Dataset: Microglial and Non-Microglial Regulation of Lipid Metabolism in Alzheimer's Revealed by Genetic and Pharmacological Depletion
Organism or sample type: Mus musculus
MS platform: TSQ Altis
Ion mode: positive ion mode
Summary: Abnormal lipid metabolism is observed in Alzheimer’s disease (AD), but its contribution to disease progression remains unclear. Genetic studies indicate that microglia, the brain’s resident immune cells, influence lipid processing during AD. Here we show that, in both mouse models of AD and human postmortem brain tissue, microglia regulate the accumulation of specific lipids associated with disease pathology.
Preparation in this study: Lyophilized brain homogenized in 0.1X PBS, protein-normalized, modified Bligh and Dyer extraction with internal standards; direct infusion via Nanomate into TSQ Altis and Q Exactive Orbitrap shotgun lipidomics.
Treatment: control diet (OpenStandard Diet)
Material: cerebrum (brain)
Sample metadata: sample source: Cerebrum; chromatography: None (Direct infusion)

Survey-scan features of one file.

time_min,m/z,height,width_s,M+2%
5.41,634.3,1.5e5,6,-
5.42,953.1,2.2e5,14,-
5.42,910.2,1.8e5,7,-
5.45,678.5,1.9e5,26,-
5.46,726.1,2.1e5,6,-
5.48,610.5,1.6e5,27,-
5.48,665.1,1.4e5,6,-
5.49,980.9,1.9e5,7,-
5.50,881.3,2.2e5,9,-
5.50,676.6,2.0e5,6,-
5.50,664.4,1.7e5,23,-
5.52,953.4,2.0e5,9,-
5.52,655.9,2.0e5,6,-
5.53,685.2,2.1e5,16,-
5.53,933.5,1.9e5,5,-
5.53,671.8,1.9e5,5,-
5.53,650.0,1.6e5,28,-
5.53,620.2,1.6e5,22,-
5.54,994.6,1.3e5,4,-
5.56,980.0,1.9e5,11,-
5.56,609.1,1.8e5,14,-
5.57,705.1,2.2e5,13,-
5.58,666.2,1.3e5,14,-
5.61,967.5,2.2e5,6,-
5.61,626.2,1.7e5,13,-
5.64,966.6,2.1e5,13,-
5.64,948.2,2.1e5,28,-
5.65,889.9,2.2e5,5,-
5.65,707.2,1.9e5,8,-
5.66,677.7,2.1e5,10,-
5.66,608.5,1.6e5,29,-
5.68,658.8,2.0e5,10,-
5.69,883.2,2.2e5,18,-
5.69,932.7,2.2e5,14,-
5.69,666.9,2.0e5,7,-
5.69,637.8,1.5e5,5,-
5.70,642.5,1.8e5,14,-
5.72,942.4,1.9e5,6,-
5.72,698.2,1.8e5,10,-
5.73,609.3,2.1e5,4,-
